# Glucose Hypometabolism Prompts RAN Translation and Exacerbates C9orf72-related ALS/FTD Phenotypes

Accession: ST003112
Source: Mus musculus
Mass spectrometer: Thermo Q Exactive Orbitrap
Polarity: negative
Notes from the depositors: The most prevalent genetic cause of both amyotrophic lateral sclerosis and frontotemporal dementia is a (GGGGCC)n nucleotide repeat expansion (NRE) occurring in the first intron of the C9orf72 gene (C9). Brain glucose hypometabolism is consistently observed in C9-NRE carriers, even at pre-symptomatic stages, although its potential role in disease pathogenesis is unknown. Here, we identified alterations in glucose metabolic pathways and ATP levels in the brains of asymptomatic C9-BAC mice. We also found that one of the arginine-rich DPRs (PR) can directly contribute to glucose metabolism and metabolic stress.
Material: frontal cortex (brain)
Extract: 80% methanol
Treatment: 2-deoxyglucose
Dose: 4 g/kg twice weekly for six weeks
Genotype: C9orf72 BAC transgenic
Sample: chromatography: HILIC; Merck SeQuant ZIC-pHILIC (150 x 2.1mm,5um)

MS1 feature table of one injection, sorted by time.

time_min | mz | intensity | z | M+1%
14.42 | 198.992 | 3.1e4 | - | -
14.46 | 593.159 | 9.8e4 | 1 | 25
14.49 | 271.057 | 2.9e5 | 1 | 11
14.49 | 387.045 | 4.0e4 | - | -
14.51 | 229.047 | 1.7e5 | - | -
14.51 | 89.027 | 3.9e4 | - | -
14.51 | 330.902 | 3.8e4 | - | -
14.51 | 260.078 | 3.1e4 | - | -
14.55 | 210.972 | 3.1e5 | - | -
14.55 | 262.953 | 1.3e5 | - | -
14.55 | 252.924 | 1.1e5 | - | -
14.55 | 209.976 | 8.0e4 | - | -
14.55 | 351.057 | 5.6e4 | - | -
14.55 | 138.988 | 3.6e4 | - | -
14.55 | 365.931 | 2.9e4 | - | -
14.55 | 290.947 | 2.7e4 | - | -
14.55 | 457.050 | 2.7e4 | - | -
14.57 | 288.950 | 3.6e5 | - | -
14.57 | 471.066 | 2.5e5 | 1 | 14
14.57 | 366.927 | 1.1e5 | 1 | 19
14.57 | 287.953 | 9.7e4 | - | -
14.57 | 132.995 | 6.5e4 | - | -
14.57 | 306.006 | 6.2e4 | - | -
14.57 | 270.939 | 5.5e4 | - | -
14.57 | 289.949 | 4.3e4 | - | -
14.57 | 268.025 | 3.9e4 | - | -
14.57 | 386.986 | 2.8e4 | - | -
14.59 | 166.975 | 3.9e5 | 1 | 4
14.59 | 322.930 | 5.4e4 | - | -
14.62 | 112.999 | 2.7e5 | - | -
14.62 | 244.952 | 9.5e4 | - | -
14.62 | 119.030 | 4.0e4 | - | -
14.62 | 170.991 | 3.6e4 | - | -
14.64 | 387.035 | 1.6e5 | 1 | 14
14.64 | 241.003 | 8.1e4 | - | -
14.64 | 121.039 | 5.5e4 | - | -
14.64 | 125.900 | 4.7e4 | - | -
14.66 | 604.070 | 1.9e5 | 1 | 19
14.66 | 254.912 | 9.5e4 | - | -
14.66 | 97.959 | 5.0e4 | - | -
14.66 | 463.999 | 3.1e4 | - | -
14.68 | 264.942 | 3.7e5 | - | -
14.68 | 216.909 | 1.5e5 | - | -
14.68 | 272.914 | 7.8e4 | - | -
14.68 | 254.904 | 5.7e4 | - | -
14.68 | 176.926 | 5.3e4 | - | -
14.68 | 175.937 | 5.0e4 | - | -
14.68 | 286.972 | 3.9e4 | - | -
14.68 | 331.892 | 3.8e4 | - | -
14.68 | 535.085 | 3.3e4 | 2 | 50
14.70 | 196.923 | 2.4e5 | - | -
14.70 | 253.914 | 8.9e4 | - | -
14.70 | 426.880 | 7.6e4 | - | -
14.70 | 195.927 | 5.0e4 | - | -
14.70 | 196.932 | 5.0e4 | - | -
14.70 | 178.963 | 4.5e4 | - | -
14.70 | 272.008 | 4.3e4 | - | -
14.70 | 200.944 | 3.8e4 | - | -
14.70 | 304.982 | 3.7e4 | - | -
14.70 | 272.992 | 3.2e4 | - | -
14.72 | 336.016 | 4.1e5 | 1 | 8
14.72 | 98.956 | 3.1e5 | - | -
14.72 | 187.025 | 1.4e5 | - | -
14.72 | 288.987 | 9.9e4 | - | -
14.72 | 158.009 | 7.6e4 | - | -
14.72 | 218.944 | 5.4e4 | - | -
14.72 | 176.933 | 5.4e4 | - | -
14.72 | 216.919 | 4.8e4 | - | -
14.72 | 167.504 | 4.4e4 | - | -
14.72 | 357.998 | 2.9e4 | - | -
14.75 | 272.922 | 2.1e5 | - | -
14.75 | 271.925 | 2.1e5 | 1 | 21
14.75 | 330.892 | 1.9e5 | - | -
14.77 | 204.999 | 4.0e4 | - | -
14.79 | 344.029 | 1.1e5 | - | -
14.79 | 404.043 | 5.4e4 | - | -
14.79 | 275.017 | 4.9e4 | - | -
14.79 | 125.900 | 4.0e4 | - | -
14.79 | 119.030 | 3.4e4 | - | -
14.81 | 272.883 | 1.3e5 | - | -
14.81 | 298.024 | 3.4e4 | - | -
14.81 | 273.883 | 2.7e4 | - | -
14.83 | 139.007 | 4.0e4 | - | -
14.83 | 274.964 | 2.7e4 | - | -
14.86 | 246.062 | 2.3e5 | 1 | 11
14.86 | 189.040 | 6.8e4 | - | -
14.86 | 336.898 | 5.8e4 | - | -
14.86 | 228.051 | 5.4e4 | - | -
14.86 | 202.943 | 4.9e4 | - | -
14.86 | 89.022 | 3.8e4 | - | -
14.86 | 356.898 | 2.7e4 | - | -
14.88 | 229.954 | 5.0e4 | - | -
14.88 | 247.953 | 3.9e4 | - | -
14.90 | 174.947 | 3.1e5 | - | -
14.90 | 234.914 | 1.1e5 | - | -
14.90 | 330.902 | 9.3e4 | 1 | 21
14.90 | 312.891 | 8.6e4 | - | -
14.90 | 348.912 | 4.3e4 | - | -
14.90 | 138.966 | 2.9e4 | - | -
14.90 | 253.924 | 2.8e4 | - | -
14.92 | 252.924 | 2.5e5 | - | -
14.92 | 293.045 | 1.9e5 | 1 | 11
14.94 | 260.976 | 3.9e4 | - | -
14.97 | 307.080 | 6.5e4 | - | -
14.97 | 390.913 | 6.2e4 | - | -
14.97 | 139.970 | 5.8e4 | - | -
14.97 | 328.044 | 5.3e4 | - | -
15.01 | 258.921 | 3.4e4 | - | -
15.01 | 181.010 | 3.2e4 | - | -
15.03 | 173.957 | 4.8e4 | - | -
15.03 | 200.986 | 3.6e4 | - | -
15.05 | 122.025 | 2.3e5 | - | -
15.05 | 132.030 | 2.0e5 | - | -
15.05 | 208.935 | 1.0e5 | - | -
15.05 | 235.954 | 7.3e4 | - | -
15.05 | 404.131 | 6.3e4 | - | -
15.05 | 210.932 | 4.5e4 | - | -
15.05 | 241.086 | 4.1e4 | - | -
15.05 | 154.947 | 3.6e4 | - | -
15.05 | 219.051 | 3.4e4 | - | -
15.05 | 404.962 | 3.0e4 | - | -
15.05 | 246.992 | 2.8e4 | - | -
15.07 | 319.063 | 2.3e5 | - | -
15.07 | 232.979 | 1.5e5 | - | -
15.07 | 358.055 | 1.4e5 | - | -
15.07 | 232.925 | 4.6e4 | - | -
15.07 | 174.955 | 3.0e4 | - | -
15.07 | 168.067 | 2.8e4 | - | -
15.10 | 137.004 | 1.5e5 | - | -
15.10 | 276.931 | 4.5e4 | - | -
15.10 | 265.057 | 4.5e4 | - | -
15.10 | 254.982 | 4.5e4 | - | -
15.10 | 171.020 | 3.8e4 | - | -
15.10 | 215.993 | 3.8e4 | - | -
15.10 | 154.062 | 3.1e4 | - | -
15.10 | 313.186 | 3.0e4 | - | -
15.12 | 227.101 | 9.0e4 | - | -
15.14 | 525.019 | 5.8e4 | - | -
15.14 | 125.900 | 5.2e4 | - | -
15.14 | 135.031 | 4.8e4 | - | -
15.14 | 169.098 | 4.2e4 | - | -
15.18 | 115.040 | 2.8e5 | - | -
15.18 | 168.030 | 3.3e4 | - | -
15.20 | 87.045 | 3.6e4 | - | -
15.22 | 191.089 | 2.0e5 | - | -
15.22 | 137.003 | 1.6e5 | - | -
15.22 | 295.004 | 5.8e4 | - | -
15.22 | 190.659 | 5.6e4 | - | -
15.22 | 218.006 | 4.7e4 | - | -
15.24 | 191.005 | 9.6e4 | - | -
15.24 | 191.384 | 4.8e4 | - | -
15.24 | 332.960 | 3.6e4 | - | -
15.26 | 191.011 | 4.0e5 | 1 | 7
15.26 | 120.038 | 2.8e5 | - | -
15.26 | 405.028 | 9.5e4 | - | -
15.26 | 132.982 | 8.5e4 | - | -
15.26 | 273.023 | 6.9e4 | - | -
15.26 | 108.045 | 6.9e4 | - | -
15.26 | 125.900 | 5.4e4 | - | -
15.26 | 291.027 | 4.5e4 | - | -
15.29 | 114.936 | 7.7e4 | - | -
15.29 | 201.026 | 7.0e4 | - | -
15.29 | 232.988 | 5.3e4 | - | -
15.29 | 288.988 | 5.2e4 | - | -
15.29 | 296.998 | 3.1e4 | - | -
15.29 | 427.010 | 3.0e4 | - | -
15.31 | 174.992 | 1.4e5 | - | -
15.31 | 310.978 | 7.5e4 | - | -
15.31 | 273.010 | 6.4e4 | - | -
15.31 | 131.091 | 5.9e4 | - | -
15.31 | 139.015 | 5.8e4 | - | -
15.31 | 451.948 | 4.6e4 | - | -
15.31 | 138.056 | 4.0e4 | - | -
15.31 | 310.966 | 3.0e4 | - | -
15.31 | 169.051 | 2.8e4 | - | -
15.33 | 75.009 | 3.6e5 | - | -
15.33 | 371.974 | 3.6e5 | - | -
15.33 | 116.035 | 3.3e5 | - | -
15.33 | 213.002 | 1.3e5 | - | -
15.33 | 127.004 | 8.6e4 | - | -
15.33 | 166.054 | 5.1e4 | - | -
15.33 | 449.952 | 4.6e4 | - | -
15.33 | 296.990 | 4.1e4 | - | -
15.33 | 150.020 | 3.2e4 | - | -
15.33 | 271.105 | 2.8e4 | - | -
15.35 | 112.986 | 4.2e5 | - | -
15.35 | 191.091 | 1.8e5 | - | -
15.35 | 98.025 | 1.5e5 | - | -
15.35 | 141.030 | 6.2e4 | - | -
15.35 | 190.991 | 4.3e4 | - | -
15.35 | 173.045 | 3.3e4 | - | -
15.35 | 165.030 | 2.8e4 | - | -
15.35 | 250.987 | 2.7e4 | - | -
15.37 | 450.948 | 2.0e5 | - | -
15.37 | 191.031 | 1.8e5 | 1 | 19
15.37 | 120.035 | 9.4e4 | - | -
15.37 | 190.984 | 2.8e4 | - | -
15.37 | 157.006 | 2.8e4 | - | -
15.41 | 293.997 | 3.2e5 | - | -
15.41 | 135.031 | 4.6e4 | - | -
15.41 | 191.049 | 3.5e4 | - | -
15.41 | 191.043 | 2.8e4 | - | -
15.43 | 85.029 | 1.4e5 | - | -
15.43 | 126.056 | 3.7e4 | - | -
15.46 | 175.025 | 1.5e5 | - | -
15.46 | 115.051 | 2.8e4 | - | -
15.46 | 181.062 | 2.7e4 | - | -
15.48 | 422.088 | 1.8e5 | 1 | 18
15.48 | 98.967 | 8.0e4 | - | -
15.50 | 137.003 | 1.9e5 | - | -
15.52 | 484.048 | 6.7e4 | - | -
15.52 | 135.031 | 4.4e4 | - | -
15.54 | 190.951 | 2.0e5 | - | -
15.54 | 137.036 | 1.2e5 | - | -
15.54 | 191.037 | 6.1e4 | - | -
15.56 | 123.902 | 1.1e5 | - | -
15.56 | 114.936 | 9.5e4 | - | -
15.56 | 125.900 | 4.4e4 | - | -
15.56 | 149.024 | 4.3e4 | - | -
15.56 | 180.030 | 2.8e4 | - | -
15.58 | 75.009 | 3.2e5 | - | -
15.58 | 112.999 | 3.0e5 | - | -
15.58 | 115.040 | 2.8e5 | - | -
15.58 | 129.056 | 2.1e5 | - | -
15.58 | 138.020 | 1.6e5 | - | -
15.58 | 221.067 | 7.9e4 | - | -
15.58 | 117.056 | 7.3e4 | - | -
15.58 | 271.081 | 6.1e4 | - | -
15.60 | 127.015 | 2.3e5 | - | -
15.62 | 131.083 | 2.1e5 | - | -
15.62 | 255.107 | 2.0e5 | 1 | 9
15.62 | 174.102 | 5.2e4 | - | -
15.62 | 337.111 | 4.3e4 | - | -
15.62 | 293.063 | 4.0e4 | - | -
15.62 | 156.078 | 2.8e4 | - | -
15.64 | 369.198 | 4.0e4 | - | -
15.64 | 158.910 | 3.7e4 | - | -
15.64 | 638.031 | 3.4e4 | - | -
15.64 | 347.216 | 3.2e4 | - | -
15.66 | 191.012 | 2.7e5 | - | -
15.66 | 114.020 | 1.9e5 | - | -
15.66 | 318.512 | 5.2e4 | - | -
15.68 | 135.031 | 4.9e4 | - | -
15.68 | 307.080 | 3.4e4 | - | -
15.73 | 116.072 | 4.1e5 | - | -
15.73 | 320.978 | 3.1e5 | - | -
15.73 | 122.025 | 2.9e5 | - | -
15.73 | 159.985 | 1.3e5 | - | -
15.73 | 342.960 | 3.7e4 | - | -
15.75 | 166.051 | 6.3e4 | - | -
15.77 | 135.031 | 4.7e4 | - | -
15.77 | 125.900 | 3.8e4 | - | -
15.79 | 161.009 | 1.1e5 | - | -
15.79 | 138.985 | 3.5e4 | - | -
15.85 | 116.072 | 4.1e5 | - | -
15.85 | 154.966 | 1.6e5 | - | -
15.88 | 75.009 | 3.3e5 | - | -
15.88 | 190.951 | 1.0e5 | - | -
15.90 | 338.989 | 1.1e5 | - | -
15.92 | 432.126 | 6.4e4 | - | -
15.92 | 391.021 | 4.8e4 | - | -
15.92 | 135.031 | 3.8e4 | - | -
15.96 | 340.924 | 3.0e4 | - | -
15.98 | 75.009 | 3.3e5 | - | -
15.98 | 116.983 | 8.5e4 | - | -
15.98 | 252.924 | 5.4e4 | - | -
15.98 | 404.131 | 5.3e4 | - | -
15.98 | 119.030 | 4.1e4 | - | -
15.98 | 109.029 | 3.9e4 | - | -
16.00 | 121.031 | 3.0e5 | - | -
16.00 | 130.051 | 1.8e5 | - | -
16.00 | 151.061 | 5.8e4 | - | -
16.00 | 213.026 | 5.3e4 | - | -
16.00 | 179.045 | 3.7e4 | - | -
16.00 | 119.031 | 3.2e4 | - | -
16.03 | 135.045 | 9.2e4 | - | -
16.03 | 96.987 | 2.7e4 | - | -
16.05 | 216.981 | 6.6e4 | - | -
16.05 | 135.031 | 4.4e4 | - | -
16.07 | 406.902 | 1.1e5 | - | -
16.09 | 129.056 | 2.1e5 | - | -
16.11 | 190.952 | 6.6e4 | - | -
16.14 | 579.027 | 4.4e4 | - | -
16.14 | 135.031 | 3.7e4 | - | -
16.16 | 125.900 | 3.1e4 | - | -
16.16 | 134.025 | 2.9e4 | - | -
16.18 | 89.027 | 3.1e4 | - | -
16.20 | 123.056 | 7.9e4 | - | -
16.20 | 115.015 | 3.3e4 | - | -
16.25 | 85.029 | 2.2e5 | - | -
16.25 | 237.007 | 1.6e5 | 1 | 10
16.31 | 191.013 | 8.9e4 | - | -
16.31 | 119.031 | 3.5e4 | - | -
16.36 | 260.976 | 5.5e4 | - | -
16.38 | 99.009 | 1.3e5 | - | -
16.42 | 133.014 | 1.5e5 | - | -
16.42 | 248.023 | 3.2e4 | - | -
16.47 | 119.038 | 6.3e4 | - | -
16.53 | 150.056 | 4.3e4 | - | -
16.55 | 158.993 | 4.9e4 | - | -
16.55 | 282.958 | 4.5e4 | - | -
16.67 | 263.013 | 4.2e4 | - | -
16.69 | 125.900 | 3.1e4 | - | -
16.71 | 234.976 | 3.4e4 | - | -
16.73 | 135.031 | 3.9e4 | - | -
16.73 | 258.992 | 3.4e4 | - | -
16.75 | 100.986 | 5.9e4 | - | -
16.75 | 273.883 | 4.9e4 | - | -
16.75 | 125.900 | 3.3e4 | - | -
16.78 | 154.947 | 1.0e5 | - | -
16.80 | 131.035 | 2.1e5 | - | -
16.84 | 141.011 | 2.7e4 | - | -
16.87 | 94.981 | 2.6e5 | - | -
16.89 | 114.936 | 7.9e4 | - | -
16.91 | 246.991 | 2.9e4 | - | -
16.93 | 364.961 | 3.0e4 | - | -
16.93 | 141.023 | 2.9e4 | - | -
16.96 | 119.039 | 4.3e4 | - | -
16.98 | 272.883 | 2.0e5 | - | -
16.98 | 174.955 | 1.0e5 | - | -
16.98 | 350.861 | 4.5e4 | 1 | 31
17.02 | 232.979 | 4.2e5 | - | -
17.02 | 173.957 | 1.5e5 | - | -
17.02 | 292.946 | 6.8e4 | - | -
17.02 | 246.981 | 6.2e4 | - | -
17.02 | 119.031 | 3.4e4 | - | -
17.05 | 115.040 | 2.8e5 | - | -
17.05 | 232.925 | 2.2e5 | - | -
17.05 | 181.009 | 7.7e4 | - | -
17.05 | 233.978 | 5.0e4 | - | -
17.05 | 233.924 | 4.1e4 | - | -
17.07 | 204.970 | 3.4e4 | - | -
17.09 | 292.958 | 4.7e4 | - | -
17.11 | 313.931 | 1.1e5 | - | -
17.11 | 292.892 | 2.7e4 | - | -
17.13 | 235.954 | 2.7e5 | - | -
17.13 | 116.972 | 5.2e4 | - | -
17.13 | 250.948 | 3.6e4 | - | -
17.13 | 236.953 | 3.4e4 | - | -
17.16 | 170.997 | 7.3e4 | - | -
17.22 | 305.023 | 6.7e4 | - | -
17.25 | 237.124 | 5.6e4 | - | -
17.25 | 172.970 | 2.9e4 | - | -
17.27 | 209.009 | 2.3e5 | 1 | 11
17.27 | 288.909 | 3.2e4 | - | -
17.29 | 286.912 | 6.6e4 | - | -
17.29 | 142.996 | 6.5e4 | - | -
17.31 | 125.900 | 3.6e4 | - | -
17.31 | 180.017 | 3.4e4 | - | -
17.34 | 208.935 | 2.6e5 | - | -
17.34 | 210.932 | 1.1e5 | - | -
17.34 | 209.934 | 3.0e4 | - | -
17.36 | 387.026 | 3.4e4 | - | -
17.40 | 239.140 | 2.8e4 | - | -
17.45 | 328.925 | 6.7e4 | - | -
17.47 | 229.954 | 3.0e4 | - | -
17.49 | 142.020 | 1.9e5 | - | -
17.49 | 310.902 | 6.3e4 | - | -
17.49 | 143.021 | 4.0e4 | - | -
17.52 | 299.002 | 4.7e4 | - | -
17.52 | 196.903 | 3.7e4 | - | -
17.52 | 141.012 | 2.8e4 | - | -
17.54 | 302.052 | 1.3e5 | - | -
17.54 | 94.030 | 8.5e4 | - | -
17.54 | 125.044 | 4.6e4 | - | -
17.54 | 119.031 | 3.4e4 | - | -
